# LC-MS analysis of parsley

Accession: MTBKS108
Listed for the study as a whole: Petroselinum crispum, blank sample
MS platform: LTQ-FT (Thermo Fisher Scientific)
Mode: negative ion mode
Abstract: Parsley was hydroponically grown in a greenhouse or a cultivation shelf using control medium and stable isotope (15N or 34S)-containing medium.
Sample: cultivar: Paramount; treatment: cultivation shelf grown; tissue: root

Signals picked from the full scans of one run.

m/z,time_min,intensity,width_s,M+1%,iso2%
558.411,9.84,2.4e4,41,-,-
675.757,9.84,2.0e4,47,-,-
961.841,9.84,1.8e4,27,-,-
1017.333,9.84,1.6e4,38,-,-
603.401,9.84,1.5e4,19,-,-
883.188,9.84,1.4e4,19,-,-
904.851,9.84,1.3e4,34,-,-
560.408,9.84,1.3e4,31,-,-
843.863,9.86,3.5e4,46,-,-
760.875,9.86,3.2e4,37,46,27
588.405,9.86,2.8e4,35,57,-
887.854,9.86,2.8e4,41,-,-
815.867,9.86,2.7e4,44,-,-
645.395,9.86,2.7e4,38,109,-
775.372,9.86,2.5e4,24,-,-
544.414,9.86,2.3e4,30,-,-
616.400,9.86,2.2e4,44,-,-
716.383,9.86,2.0e4,24,-,-
644.396,9.86,2.0e4,28,-,-
886.855,9.86,1.8e4,33,-,-
552.783,9.86,1.8e4,17,-,-
543.913,9.86,1.7e4,37,-,-
1003.834,9.86,1.7e4,35,66,-
530.914,9.86,1.5e4,40,70,-
1073.324,9.86,1.3e4,33,-,-
558.910,9.89,6.8e4,52,-,-
831.364,9.89,3.5e4,34,57,-
1016.833,9.89,3.4e4,25,-,-
987.838,9.89,2.3e4,21,81,-
945.345,9.89,2.2e4,37,-,-
930.847,9.89,2.2e4,41,88,-
901.353,9.89,2.0e4,32,165,-
789.370,9.89,1.7e4,41,-,-
614.213,9.89,1.7e4,7,-,-
715.384,9.89,1.6e4,41,-,-
998.170,9.89,1.4e4,20,-,-
1059.327,9.89,1.4e4,28,-,-
988.338,9.89,1.3e4,24,143,-
786.872,9.91,4.3e4,46,-,-
964.838,9.91,4.1e4,46,-,-
732.877,9.91,3.0e4,46,-,-
659.393,9.91,2.8e4,37,-,-
1072.824,9.91,2.4e4,37,-,-
587.406,9.91,2.4e4,33,-,-
817.366,9.91,2.3e4,40,128,-
958.343,9.91,2.2e4,27,86,87
618.894,9.91,2.1e4,43,-,-
614.201,9.91,2.0e4,26,-,-
602.902,9.91,1.9e4,37,-,-
1101.819,9.91,1.3e4,32,-,-
1069.817,9.91,1.3e4,8,69,79
807.201,9.91,1.3e4,32,74,-
845.861,9.93,4.9e4,38,43,25
731.380,9.93,4.2e4,43,-,-
888.854,9.93,2.9e4,26,68,-
773.374,9.93,2.9e4,46,-,-
946.344,9.93,2.6e4,30,-,-
729.381,9.93,2.6e4,40,-,-
887.355,9.93,2.4e4,41,-,-
716.883,9.93,2.1e4,34,97,-
874.357,9.93,2.1e4,34,-,-
615.401,9.93,1.9e4,27,-,-
632.876,9.93,1.8e4,20,-,-
671.890,9.93,1.7e4,27,-,-
476.920,9.93,1.5e4,40,-,-
658.393,9.93,1.4e4,40,-,-
921.182,9.93,1.4e4,30,-,-
1188.805,9.93,1.3e4,21,-,-
730.381,9.96,5.0e4,40,-,-
759.376,9.96,2.6e4,34,124,-
601.404,9.96,2.3e4,38,88,-
829.864,9.96,2.2e4,38,-,-
545.412,9.96,2.0e4,40,-,-
875.356,9.96,1.9e4,18,91,-
1159.810,9.96,1.4e4,25,-,-
789.682,9.96,1.3e4,32,-,-
1105.542,9.96,1.3e4,32,-,-
731.879,9.98,6.4e4,44,-,-
559.911,9.98,3.7e4,46,-,-
787.371,9.98,3.4e4,28,-,-
960.842,9.98,3.2e4,37,-,-
774.373,9.98,3.0e4,47,-,-
902.353,9.98,3.0e4,34,69,43
1124.129,9.98,2.7e4,47,-,-
1002.835,9.98,1.9e4,38,96,-
1001.336,9.98,1.7e4,30,-,-
557.910,9.98,1.7e4,44,-,-
895.843,9.98,1.7e4,27,-,-
1102.820,9.98,1.6e4,33,76,-
672.891,10.00,6.5e4,46,-,-
674.888,10.00,4.8e4,50,61,-
644.895,10.00,3.4e4,43,-,-
562.076,10.00,2.9e4,44,-,-
559.409,10.00,2.7e4,50,-,-
842.863,10.00,2.4e4,40,-,-
646.893,10.00,2.3e4,46,57,-
1122.374,10.00,2.1e4,47,-,-
1015.834,10.00,1.9e4,37,87,-
846.083,10.00,1.8e4,44,-,-
839.169,10.00,1.7e4,49,-,-
552.774,10.00,1.7e4,16,-,-
702.385,10.00,1.6e4,43,-,-
733.876,10.00,1.6e4,31,-,-
518.466,10.00,1.6e4,47,-,-
832.862,10.00,1.5e4,35,-,-
818.365,10.00,1.5e4,43,92,-
479.852,10.00,1.3e4,47,-,-
845.195,10.00,1.3e4,23,-,-
844.862,10.03,4.8e4,43,-,-
816.866,10.03,3.5e4,38,-,-
590.900,10.03,3.1e4,47,-,-
390.935,10.03,2.8e4,52,-,-
540.900,10.03,2.0e4,16,-,-
715.883,10.03,1.9e4,32,-,-
617.399,10.03,1.8e4,43,-,-
795.360,10.03,1.7e4,21,-,-
1125.889,10.03,1.7e4,50,-,-
483.076,10.03,1.5e4,46,-,-
789.670,10.03,1.5e4,14,-,-
838.853,10.03,1.4e4,21,91,-
1024.321,10.03,1.3e4,13,-,-
504.915,10.05,6.1e4,50,-,-
560.908,10.05,4.1e4,44,-,-
758.877,10.05,3.1e4,41,-,-
874.856,10.05,2.9e4,33,61,-
789.870,10.05,2.8e4,44,54,-
1073.824,10.05,2.6e4,44,-,-
673.225,10.05,2.1e4,43,-,-
738.869,10.05,1.9e4,15,67,-
614.172,10.05,1.9e4,7,-,-
631.879,10.05,1.8e4,24,-,-
758.377,10.05,1.7e4,31,-,-
889.854,10.05,1.6e4,40,-,-
932.346,10.05,1.4e4,30,-,-
768.875,10.05,1.4e4,14,-,-
728.881,10.07,6.4e4,46,-,-
673.390,10.07,3.7e4,43,-,-
902.852,10.07,3.2e4,41,64,-
677.030,10.07,2.5e4,47,-,-
672.391,10.07,2.4e4,31,-,-
659.892,10.07,2.3e4,34,-,-
501.421,10.07,1.9e4,40,-,-
680.878,10.07,1.9e4,30,69,-
786.372,10.07,1.7e4,37,-,-
989.838,10.07,1.6e4,32,-,-
747.858,10.07,1.5e4,18,-,-
966.135,10.07,1.4e4,38,-,-
781.862,10.07,1.4e4,25,63,-
841.132,10.07,1.3e4,46,-,-
674.489,10.07,1.3e4,50,-,-
737.870,10.07,1.3e4,30,105,-
671.967,10.07,1.3e4,49,-,-
780.864,10.07,1.3e4,21,-,-
673.891,10.10,6.8e4,38,42,-
402.917,10.10,6.0e4,29,31,33
701.887,10.10,5.2e4,44,-,-
700.886,10.10,4.6e4,44,-,-
843.106,10.10,4.2e4,49,-,-
517.719,10.10,3.3e4,44,-,-
844.363,10.10,2.8e4,38,-,-
816.367,10.10,2.5e4,43,-,-
560.324,10.10,2.4e4,50,-,-
481.136,10.10,2.1e4,49,-,-
610.569,10.10,2.0e4,49,-,-
275.957,10.10,2.0e4,43,-,-
1001.835,10.10,2.0e4,31,-,-
1045.829,10.10,1.9e4,25,-,-
746.856,10.10,1.8e4,23,-,-
158.979,10.10,1.7e4,30,-,-
929.848,10.10,1.6e4,43,-,-
504.923,10.10,1.6e4,11,-,-
1343.898,10.10,1.4e4,43,-,-
953.833,10.10,1.4e4,22,-,-
667.381,10.10,1.3e4,13,-,-
602.883,10.12,4.1e4,21,50,65
959.842,10.12,3.4e4,41,-,-
519.215,10.12,3.3e4,38,33,-
750.212,10.12,3.3e4,50,-,-
962.255,10.12,3.3e4,47,-,-
967.435,10.12,3.0e4,49,-,-
831.863,10.12,2.9e4,38,-,-
747.093,10.12,2.5e4,44,-,-
945.845,10.12,2.3e4,43,-,-
288.937,10.12,2.3e4,26,-,-
814.867,10.12,2.3e4,35,-,-
561.909,10.12,2.2e4,38,-,-
614.192,10.12,2.1e4,17,-,-
658.892,10.12,2.0e4,18,-,-
745.860,10.12,1.9e4,18,-,-
847.079,10.12,1.8e4,49,-,-
544.912,10.12,1.8e4,49,-,-
1017.833,10.12,1.7e4,46,-,-
274.963,10.12,1.5e4,14,-,-
482.104,10.12,1.4e4,49,-,-
613.697,10.12,1.4e4,44,-,-
530.416,10.12,1.4e4,44,-,-
1116.815,10.12,1.3e4,28,99,-
614.746,10.14,3.4e4,49,-,-
562.957,10.14,3.3e4,50,-,-
830.864,10.14,3.2e4,44,-,-
